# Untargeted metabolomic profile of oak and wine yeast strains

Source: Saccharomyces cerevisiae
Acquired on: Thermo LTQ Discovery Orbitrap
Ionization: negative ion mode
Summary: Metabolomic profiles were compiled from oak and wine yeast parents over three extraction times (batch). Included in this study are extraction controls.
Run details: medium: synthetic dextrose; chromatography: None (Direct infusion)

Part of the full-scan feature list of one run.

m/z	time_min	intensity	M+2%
316.285	0.06	2.6e4	-
96.960	0.07	5.8e6	-
367.106	0.07	9.2e5	-
366.109	0.07	2.1e5	-
168.028	0.07	1.6e5	-
308.199	0.07	1.4e5	-
359.120	0.07	1.3e5	-
153.017	0.07	9.4e4	-
328.059	0.07	7.6e4	-
260.874	0.07	5.3e4	-
321.211	0.07	4.3e4	-
178.973	0.07	3.5e4	-
293.180	0.08	5.8e5	-
111.009	0.08	3.9e5	-
379.070	0.08	2.8e5	-
238.892	0.08	1.9e5	-
299.006	0.08	1.8e5	-
479.070	0.08	1.1e5	-
393.085	0.08	1.0e5	-
360.971	0.08	7.6e4	-
154.999	0.08	4.9e4	-
191.020	0.08	4.3e4	-
358.842	0.08	4.2e4	-
341.109	0.08	3.2e4	-
66.085	0.08	2.3e4	-
96.970	0.09	8.3e5	-
280.168	0.09	7.2e4	-
289.033	0.09	6.6e4	-
571.289	0.09	5.3e4	-
309.175	0.09	4.2e4	-
425.258	0.09	2.9e4	-
178.964	0.10	2.7e5	-
216.919	0.10	2.7e5	-
325.185	0.10	9.4e4	-
272.232	0.10	4.7e4	-
392.088	0.10	3.4e4	-
336.859	0.10	3.3e5	-
218.906	0.10	2.2e5	-
323.190	0.10	1.0e5	-
190.964	0.10	9.5e4	-
